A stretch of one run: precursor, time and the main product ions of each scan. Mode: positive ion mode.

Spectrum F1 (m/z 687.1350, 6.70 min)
mass = 186.1235,380.2445,389.2505,409.2733,438.7842,447.2882,467.3124,505.3259,679.4590,687.1362
Height = 9,17,12,15,10,14,13,9,15,100

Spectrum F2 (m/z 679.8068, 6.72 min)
mass = 157.1017,175.1320,380.2420,389.2511,438.2867,447.2887,467.3075,496.8316,505.3304,563.3749
Height = 37,46,63,56,61,100,59,41,38,37

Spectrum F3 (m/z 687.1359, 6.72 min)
mass = 117.0928,186.1255,380.2479,389.2515,409.2602,438.7851,505.3305,563.3813,621.4189,687.1362
Height = 11,10,13,11,14,16,10,12,12,100

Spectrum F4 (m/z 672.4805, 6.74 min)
mass = 108.0856,115.0745,117.0896,137.1074,166.1270,175.1313,233.1729,389.2527,447.2939,563.3857
Height = 100,59,61,37,36,57,42,38,37,44

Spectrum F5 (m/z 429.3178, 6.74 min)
mass = 177.1348,187.0475,238.8988,301.1386,327.2467,371.1603,373.2188,413.1137,427.3325,429.3206
Height = 10,11,11,11,15,12,11,10,12,100

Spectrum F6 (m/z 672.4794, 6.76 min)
mass = 108.0846,117.0913,137.1075,157.1227,166.1279,175.1320,389.2528,447.2897,505.3302,621.4219
Height = 58,75,66,42,78,100,39,58,39,37

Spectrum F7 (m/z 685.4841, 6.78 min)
mass = 313.1989,380.7493,389.2524,409.2669,409.7661,438.2869,447.2936,496.3357,621.4202,679.4573
Height = 77,53,65,56,49,68,100,60,54,66

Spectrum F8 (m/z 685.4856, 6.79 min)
mass = 117.0915,157.1018,175.1324,186.1240,409.7651,438.2836,496.3362,505.3322,563.3769,679.4609
Height = 57,59,98,57,73,89,96,100,67,58

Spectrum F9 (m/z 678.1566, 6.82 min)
mass = 186.1248,409.2679,409.7659,438.2895,447.2935,467.3065,467.8113,496.3282,505.3374,563.3748
Height = 58,76,64,100,59,70,53,54,68,52

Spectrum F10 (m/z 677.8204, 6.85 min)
mass = 175.1326,351.2489,380.2440,389.2527,409.2666,438.2875,438.7928,447.2911,467.3050,496.3314
Height = 54,94,74,71,100,81,52,67,68,86

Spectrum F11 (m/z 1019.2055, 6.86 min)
mass = 175.1352,186.1230,215.1450,505.3319,679.4555,737.5021,795.5342,853.5823,911.6176,1019.2075
Height = 9,10,8,10,16,16,8,8,8,100

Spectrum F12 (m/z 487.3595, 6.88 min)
mass = 133.0821,139.0430,219.0694,222.1872,241.0202,245.0704,351.2535,443.3209,484.3654,487.3569
Height = 20,15,14,14,12,13,15,15,14,100

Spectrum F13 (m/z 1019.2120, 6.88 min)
mass = 117.0908,157.1201,175.1354,186.1250,447.2936,505.3265,679.4664,795.5444,969.6620,1019.2070
Height = 16,16,10,9,12,8,10,9,8,100

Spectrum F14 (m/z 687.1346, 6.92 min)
mass = 175.1321,186.1255,389.2505,409.2684,447.2889,467.3000,505.3373,563.3752,621.4152,687.1350
Height = 5,6,8,9,9,7,6,8,8,100

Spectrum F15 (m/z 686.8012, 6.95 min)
mass = 409.2680,438.2851,438.7848,447.2907,467.3056,496.3254,563.3752,622.4175,679.4651,686.7987
Height = 7,9,7,11,6,6,6,6,7,100

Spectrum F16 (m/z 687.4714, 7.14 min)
mass = 313.2050,389.2547,409.2711,438.2888,447.2971,496.8199,563.3742,621.4227,679.4600,687.4696
Height = 22,27,19,23,28,15,15,15,19,100

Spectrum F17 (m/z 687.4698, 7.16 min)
mass = 313.1971,389.2503,438.2868,438.7971,447.2966,496.3256,496.8359,621.4119,679.4600,687.4704
Height = 23,19,19,21,25,23,19,21,29,100

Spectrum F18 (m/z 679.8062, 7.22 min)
mass = 157.1021,313.1927,380.2435,389.2480,409.2623,447.2920,467.3052,496.3224,505.3402,563.3758
Height = 96,49,57,73,66,76,100,59,70,48

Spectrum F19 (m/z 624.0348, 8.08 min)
mass = 393.9687,455.9878,475.9924,477.9889,540.0036,558.0161,622.0292,624.0310
Height = 3,5,4,6,11,6,100,4

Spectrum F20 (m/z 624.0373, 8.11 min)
mass = 351.9596,352.9465,393.9707,415.9675,475.9922,477.9893,540.0049,541.0076,558.0178,622.0289
Height = 3,3,4,4,5,8,16,3,6,100

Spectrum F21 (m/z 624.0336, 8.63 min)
mass = 331.9588,393.9704,415.9770,455.9853,475.9898,477.9875,540.0065,541.0081,558.0170,622.0296
Height = 3,3,3,2,3,4,12,2,5,100

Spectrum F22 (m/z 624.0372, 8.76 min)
mass = 331.9561,393.9715,415.9715,455.9884,475.9938,477.9917,540.0067,558.0179,622.0287,624.0292
Height = 4,6,4,5,5,7,15,6,100,4

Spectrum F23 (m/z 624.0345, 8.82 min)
mass = 331.9549,393.9678,413.9765,415.9736,475.9909,477.9888,540.0063,558.0165,622.0296,624.0310
Height = 3,3,3,3,5,4,18,6,100,4

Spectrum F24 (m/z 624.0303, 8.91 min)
mass = 331.9561,393.9712,415.9723,455.9905,475.9926,477.9902,540.0045,558.0170,622.0299,624.0362
Height = 3,4,2,3,3,6,15,5,100,4

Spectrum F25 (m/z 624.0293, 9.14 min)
mass = 393.9710,415.9694,455.9874,475.9943,477.9890,540.0046,541.0027,558.0176,622.0298,624.0380
Height = 4,2,3,3,6,11,3,7,100,2

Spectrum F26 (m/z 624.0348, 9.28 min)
mass = 351.9626,393.9711,413.9792,455.9918,477.9891,540.0066,541.0046,558.0190,622.0296,624.0329
Height = 3,4,3,3,5,13,5,5,100,4

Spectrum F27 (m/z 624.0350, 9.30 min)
mass = 331.9519,393.9696,413.9781,415.9716,475.9939,477.9910,540.0029,558.0200,622.0291,624.0349
Height = 3,3,4,3,4,5,16,7,100,3

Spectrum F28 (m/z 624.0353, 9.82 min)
mass = 331.9542,393.9660,413.9804,415.9743,455.9897,477.9920,540.0067,558.0151,622.0288,624.0283
Height = 3,3,5,5,3,8,14,6,100,3

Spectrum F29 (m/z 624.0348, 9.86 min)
mass = 331.9556,393.9695,413.9773,475.9910,477.9882,540.0063,541.0139,558.0131,622.0276,622.1292
Height = 4,4,3,3,10,17,3,8,100,2

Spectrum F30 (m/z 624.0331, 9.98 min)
mass = 290.9230,351.9628,393.9715,415.9741,455.9934,475.9913,477.9920,540.0062,558.0181,622.0283
Height = 3,3,3,5,3,4,5,16,7,100

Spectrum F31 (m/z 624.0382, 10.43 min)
mass = 289.9397,393.9694,455.9807,475.9929,477.9944,540.0038,541.0063,558.0164,622.0287,624.0347
Height = 4,5,4,6,5,20,4,5,100,5

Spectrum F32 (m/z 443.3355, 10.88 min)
mass = 133.1075,142.0074,173.0162,212.1728,327.2307,330.3336,336.7700,351.2023,440.4217,443.3345
Height = 5,5,5,5,12,6,5,6,5,100

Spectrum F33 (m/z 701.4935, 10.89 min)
mass = 327.2271,328.2299,373.2327,374.2335,380.2505,438.2831,467.3084,496.3348,505.3322,554.3685
Height = 92,24,100,16,17,17,18,14,18,16

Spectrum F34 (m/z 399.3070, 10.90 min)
mass = 95.0823,97.1049,131.9679,148.0974,221.1103,321.7805,329.2384,343.1359,383.2483,399.3091
Height = 19,11,9,10,11,11,13,10,10,100

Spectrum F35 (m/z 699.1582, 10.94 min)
mass = 233.1759,380.2471,389.2513,409.2708,438.2849,438.7935,447.2918,467.3117,505.3307,679.4540
Height = 42,49,100,64,39,34,46,50,47,38

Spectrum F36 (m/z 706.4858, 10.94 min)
mass = 157.1016,175.1335,380.2405,389.2458,438.2846,496.3190,525.3521,554.3646,679.4580,706.4821
Height = 11,15,13,12,15,12,12,20,15,100

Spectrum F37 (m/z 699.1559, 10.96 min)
mass = 175.1357,371.2390,380.2429,409.2688,438.2901,438.7854,447.2917,467.3063,505.3358,621.4127
Height = 66,62,72,73,93,85,79,93,100,82

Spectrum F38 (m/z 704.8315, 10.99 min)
mass = 115.0761,186.1198,273.1919,380.2490,389.2522,438.2936,438.7867,467.3138,496.8361,563.3695
Height = 70,72,68,84,77,71,68,100,68,71

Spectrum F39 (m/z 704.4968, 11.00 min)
mass = 117.0910,175.1343,186.1228,215.1472,380.2452,389.2509,447.2906,467.3147,505.3332,583.3811
Height = 62,83,62,62,63,91,92,69,100,62

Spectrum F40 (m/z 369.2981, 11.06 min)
mass = 96.0890,131.0857,163.0891,177.1270,181.8592,189.0021,255.0661,327.2326,328.3605,369.2953
Height = 10,11,10,10,10,11,13,11,10,100

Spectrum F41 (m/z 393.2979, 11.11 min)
mass = 115.9662,149.0247,170.9971,173.0113,181.0519,187.0243,189.0093,199.0229,313.1649,393.2977
Height = 19,100,15,16,13,15,28,16,18,32

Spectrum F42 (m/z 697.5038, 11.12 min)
mass = 117.0897,157.1044,380.2449,409.7694,438.2889,447.2953,467.3090,496.3281,505.3344,621.4193
Height = 71,68,100,58,69,92,65,57,71,57

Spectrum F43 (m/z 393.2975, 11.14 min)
mass = 116.9709,149.0235,150.0226,158.9990,170.9938,173.0112,174.9914,189.0057,331.1753,393.2961
Height = 18,100,23,18,31,18,24,19,22,22

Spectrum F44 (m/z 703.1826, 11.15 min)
mass = 184.0744,389.2513,409.2644,438.2855,447.2873,467.3167,467.8123,554.3731,563.3773,621.4228
Height = 74,100,86,72,84,77,77,87,84,84

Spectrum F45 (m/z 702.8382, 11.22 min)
mass = 175.1337,380.2443,409.7737,438.7952,447.2915,467.3095,468.3222,496.3305,503.3127,505.3347
Height = 100,56,66,65,59,61,53,73,53,84

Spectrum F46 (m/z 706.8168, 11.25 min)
mass = 233.1709,313.1935,380.2435,389.2510,409.2677,409.7724,438.2840,447.2938,467.2999,706.8152
Height = 24,27,26,30,23,25,22,37,36,100

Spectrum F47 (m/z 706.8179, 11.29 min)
mass = 175.1332,351.2237,351.7238,380.7682,409.2700,409.7702,447.2926,505.3420,525.3510,706.8182
Height = 56,55,43,47,49,63,52,42,54,100

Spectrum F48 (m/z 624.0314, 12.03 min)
mass = 351.9584,393.9745,415.9749,455.9879,475.9906,477.9875,540.0052,558.0167,622.0292,624.0333
Height = 3,4,4,4,4,7,14,6,100,4

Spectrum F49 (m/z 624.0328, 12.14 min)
mass = 331.9519,393.9702,413.9812,455.9876,477.9854,540.0051,541.0131,558.0142,622.0291,624.0357
Height = 3,3,3,4,5,13,3,3,100,3

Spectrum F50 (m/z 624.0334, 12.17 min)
mass = 331.9534,393.9702,413.9804,455.9876,475.9898,477.9895,540.0053,558.0125,622.0282,624.0290
Height = 2,4,3,5,4,5,17,3,100,3

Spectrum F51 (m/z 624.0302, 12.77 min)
mass = 393.9701,455.9872,475.9922,477.9857,540.0034,541.0098,558.0181,622.0292,624.0373
Height = 4,4,4,5,11,3,4,100,3

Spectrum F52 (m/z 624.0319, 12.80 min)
mass = 291.9367,393.9732,413.9738,455.9863,475.9991,477.9918,540.0059,558.0167,622.0289,624.0359
Height = 2,4,4,4,3,7,14,5,100,3

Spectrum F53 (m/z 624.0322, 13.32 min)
mass = 351.9600,393.9721,413.9762,455.9916,475.9912,477.9897,540.0049,558.0214,622.0294,624.0325
Height = 3,4,2,3,3,7,16,3,100,5

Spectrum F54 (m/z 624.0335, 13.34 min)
mass = 331.9530,393.9707,413.9786,415.9724,455.9875,477.9908,540.0042,558.0135,622.0291,624.0316
Height = 3,5,4,4,3,7,15,7,100,4

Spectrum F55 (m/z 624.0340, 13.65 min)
mass = 331.9574,373.9572,393.9695,455.9854,475.9918,477.9919,540.0051,558.0153,622.0286,624.0354
Height = 4,4,3,4,5,8,17,6,100,6

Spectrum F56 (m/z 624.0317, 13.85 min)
mass = 331.9524,393.9698,415.9742,475.9911,477.9900,540.0057,558.0157,622.0298,622.1221,624.0355
Height = 4,3,3,4,7,14,8,100,3,3

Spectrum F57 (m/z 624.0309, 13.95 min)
mass = 393.9683,415.9725,455.9915,475.9932,477.9924,540.0050,558.0126,622.0300,622.1276,624.0311
Height = 5,4,6,7,8,15,8,100,3,4

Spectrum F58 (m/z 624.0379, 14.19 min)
mass = 351.9538,393.9720,455.9885,457.9888,475.9878,477.9891,540.0069,558.0170,622.0301,624.0313
Height = 3,4,4,4,4,8,12,6,100,4

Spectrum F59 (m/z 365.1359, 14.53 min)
mass = 176.9865,184.8897,212.1580,236.8998,242.8505,295.1732,326.2131,327.2276,331.2683,365.1351
Height = 8,10,8,9,9,8,8,19,9,100

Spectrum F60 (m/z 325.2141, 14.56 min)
mass = 149.0274,161.1321,189.0097,197.0206,215.8974,223.0708,244.8866,268.2145,323.1976,325.2145
Height = 11,11,12,13,11,12,11,15,16,100

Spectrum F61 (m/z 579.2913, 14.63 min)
mass = 197.0572,278.2191,298.3511,301.1400,302.1454,327.2313,343.2203,345.2395,437.1902,577.3514
Height = 7,7,8,100,15,9,8,11,9,7

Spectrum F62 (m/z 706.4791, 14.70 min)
mass = 351.2218,380.7505,409.2662,409.7679,438.2890,447.3008,505.3330,621.4299,679.4518,706.4813
Height = 19,12,20,13,26,15,21,12,13,100

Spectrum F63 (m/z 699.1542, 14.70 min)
mass = 117.0900,186.1253,313.1963,389.2514,409.2650,438.2889,447.2906,467.3115,467.8087,583.3981
Height = 64,45,47,81,74,61,100,64,52,43

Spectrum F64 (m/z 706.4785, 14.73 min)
mass = 175.1303,331.2061,389.2530,438.2846,447.2922,448.2991,525.3475,621.4232,679.4532,706.4826
Height = 14,17,22,16,10,11,15,13,11,100

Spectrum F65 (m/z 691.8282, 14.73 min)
mass = 108.0855,115.0744,117.0905,137.1071,157.1003,166.1268,175.1320,186.1233,389.2496,621.4158
Height = 73,63,85,62,39,69,100,56,47,39

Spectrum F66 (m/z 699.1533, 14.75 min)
mass = 117.0907,175.1320,380.2431,389.2478,409.7666,438.2854,467.3035,505.3323,525.3521,554.3703
Height = 68,79,65,100,69,97,94,62,61,65

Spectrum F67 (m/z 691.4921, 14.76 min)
mass = 108.0856,115.0751,117.0909,137.1067,157.1225,166.1274,175.1333,233.1737,447.2933,505.3336
Height = 100,40,80,44,63,63,72,66,49,31

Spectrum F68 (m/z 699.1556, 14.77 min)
mass = 117.0899,380.2454,389.2514,409.2678,409.7667,438.2868,447.2941,467.3058,496.3304,496.8296
Height = 54,100,77,91,61,75,85,78,60,55

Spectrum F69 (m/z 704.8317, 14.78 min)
mass = 215.1465,342.2162,389.2508,409.2668,438.2855,447.2937,467.3129,554.3730,563.3837,621.4194
Height = 71,55,81,100,65,78,70,66,64,56

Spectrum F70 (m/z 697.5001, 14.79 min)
mass = 313.1982,409.2646,438.2853,438.7931,447.2939,467.3063,496.3273,496.8274,505.3317,525.3486
Height = 56,57,78,69,100,65,70,57,82,74

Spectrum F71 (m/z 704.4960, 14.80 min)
mass = 175.1357,380.2482,389.2498,438.2897,438.7838,447.2956,467.3041,467.8126,561.3655,679.4618
Height = 45,50,56,61,48,67,100,44,57,49

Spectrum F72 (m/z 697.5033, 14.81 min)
mass = 117.0902,175.1335,233.1746,409.2663,438.2897,438.7874,447.2892,467.3049,496.3320,525.3465
Height = 82,100,75,82,78,93,75,96,78,73

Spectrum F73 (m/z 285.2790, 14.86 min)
mass = 109.1030,125.0952,137.1276,145.1008,159.0812,163.1483,177.1301,217.1539,225.1660,283.2078
Height = 76,66,72,100,63,72,60,63,73,70

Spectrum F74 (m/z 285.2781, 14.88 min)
mass = 95.0854,137.1323,145.1009,159.0813,159.1167,163.1126,173.0939,187.1124,201.1291,227.1892
Height = 75,67,74,66,90,60,80,66,100,71

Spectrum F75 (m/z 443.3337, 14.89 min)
mass = 135.1154,164.9878,171.1178,183.1290,184.9087,327.2326,328.2195,441.2935,441.7612,443.3350
Height = 8,8,8,7,7,8,8,11,7,100

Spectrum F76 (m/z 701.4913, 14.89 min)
mass = 380.2468,389.2493,409.2664,409.7712,438.2861,447.2908,467.3077,467.8077,496.3263,496.8344
Height = 100,79,79,84,93,87,96,77,87,82

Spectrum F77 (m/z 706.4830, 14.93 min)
mass = 389.2503,409.2682,438.2864,447.2888,467.3076,496.3299,496.8264,505.3375,621.4218,706.4823
Height = 9,6,12,7,6,5,8,7,5,100

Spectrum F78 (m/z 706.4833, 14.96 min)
mass = 313.1995,389.2535,438.2869,438.7915,447.2961,467.3050,496.3279,525.3492,679.4540,706.4814
Height = 6,8,8,6,10,7,6,6,8,100

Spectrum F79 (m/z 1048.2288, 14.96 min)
mass = 117.0916,158.1236,206.1412,563.3746,621.4128,679.4423,737.5051,796.5472,911.6220,1048.2306
Height = 9,10,15,10,9,15,14,14,9,100

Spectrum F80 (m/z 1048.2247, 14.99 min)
mass = 117.0892,157.1089,186.1265,273.1874,447.2906,505.3302,679.4563,795.5583,796.5421,1048.2269
Height = 12,12,14,10,10,13,22,14,15,100

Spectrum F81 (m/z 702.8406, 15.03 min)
mass = 175.1324,409.2660,438.2875,447.2937,467.3073,467.8112,496.3276,505.3336,563.3765,679.4542
Height = 82,78,78,100,83,80,90,68,60,60

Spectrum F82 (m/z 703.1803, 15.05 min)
mass = 175.1337,380.2469,389.2512,409.2660,409.7688,438.2867,447.2924,467.3101,505.3328,621.4172
Height = 82,67,86,76,75,93,100,99,83,83

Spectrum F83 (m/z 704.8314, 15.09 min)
mass = 389.2521,409.7668,438.2863,438.7890,447.2944,496.3276,505.3346,563.3758,621.4221,679.4604
Height = 100,55,66,79,68,57,67,57,65,65

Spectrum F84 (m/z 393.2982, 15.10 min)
mass = 149.0223,158.9608,168.9951,170.9983,173.0136,174.9884,179.0022,184.9839,203.0229,393.2975
Height = 100,13,12,25,16,24,18,14,12,23

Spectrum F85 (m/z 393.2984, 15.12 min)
mass = 149.0235,158.9959,167.0354,170.9961,174.9904,184.9802,189.0081,328.1768,331.1791,393.2938
Height = 100,24,17,14,13,12,14,11,18,13

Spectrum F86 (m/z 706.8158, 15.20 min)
mass = 389.2505,409.2665,409.7611,438.7878,447.2927,496.3279,525.3500,621.4214,679.4658,706.8146
Height = 15,21,16,23,20,26,20,22,14,100

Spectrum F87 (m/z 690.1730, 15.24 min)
mass = 99.0789,108.0871,117.0915,137.1071,166.1259,175.1322,233.1766,234.1761,447.2878,563.3690
Height = 37,100,74,40,47,70,80,40,66,62

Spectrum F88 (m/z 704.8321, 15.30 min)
mass = 117.0928,175.1300,351.2331,409.2689,438.2904,438.7826,447.2905,467.3099,563.3687,679.4582
Height = 58,44,47,44,67,54,100,46,68,43

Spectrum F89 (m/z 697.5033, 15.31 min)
mass = 115.0722,157.1203,175.1317,233.1759,389.2521,438.2878,467.3127,496.3277,496.8226,563.3750
Height = 44,53,100,39,72,64,42,45,40,43

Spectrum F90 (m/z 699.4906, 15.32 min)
mass = 108.0841,115.0762,175.1330,233.1779,389.2498,409.2664,447.2879,496.8311,505.3298,679.4536
Height = 55,49,81,73,48,100,63,48,57,54

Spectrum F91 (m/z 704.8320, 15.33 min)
mass = 117.0911,186.1229,389.2514,409.2722,429.2815,438.2886,467.2992,505.3396,621.4175,679.4526
Height = 55,46,51,100,50,43,50,64,52,43

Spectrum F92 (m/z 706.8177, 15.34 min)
mass = 380.2500,409.7660,438.2877,447.2883,496.8293,525.3337,554.3860,621.4195,679.4522,706.8151
Height = 100,70,83,81,62,55,81,58,75,97

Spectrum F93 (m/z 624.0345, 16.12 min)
mass = 352.9359,393.9738,455.9870,475.9933,477.9889,540.0084,541.0097,558.0173,622.0291,624.0337
Height = 2,4,2,4,5,12,2,5,100,4

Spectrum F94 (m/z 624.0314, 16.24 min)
mass = 351.9563,393.9715,413.9773,455.9851,475.9927,477.9866,540.0066,558.0128,622.0292,624.0253
Height = 4,6,2,5,5,7,19,8,100,3

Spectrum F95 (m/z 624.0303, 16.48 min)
mass = 331.9528,393.9701,413.9739,455.9853,475.9930,477.9888,540.0046,558.0156,622.0287,624.0339
Height = 3,2,3,4,3,6,14,7,100,3

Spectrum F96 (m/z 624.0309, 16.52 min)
mass = 353.9537,393.9721,413.9763,455.9822,475.9970,477.9865,540.0051,558.0167,622.0297,624.0380
Height = 3,4,4,5,4,8,15,7,100,4

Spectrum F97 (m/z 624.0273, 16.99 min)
mass = 331.9507,393.9711,413.9794,455.9882,475.9895,477.9893,540.0073,558.0184,622.0295,624.0273
Height = 2,4,3,3,3,7,15,4,100,3

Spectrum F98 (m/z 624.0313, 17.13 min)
mass = 331.9581,393.9702,413.9750,415.9729,455.9897,477.9921,540.0062,558.0125,622.0298,624.0330
Height = 3,3,4,3,3,7,14,5,100,3

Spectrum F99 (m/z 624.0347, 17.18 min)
mass = 393.9702,413.9791,415.9741,455.9902,475.9903,477.9853,540.0061,558.0173,622.0291,624.0316
Height = 3,3,3,3,3,6,17,6,100,4

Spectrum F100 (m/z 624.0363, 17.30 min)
mass = 331.9531,393.9713,415.9796,455.9881,475.9923,477.9897,540.0048,558.0182,622.0289,624.0317
Height = 4,4,4,3,3,5,16,6,100,4

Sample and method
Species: Homo sapiens
MS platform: maXis
Study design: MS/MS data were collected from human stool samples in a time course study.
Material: stool
Method: maXis instrument, MS/MS
Data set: Human Stool Study from Human Stool
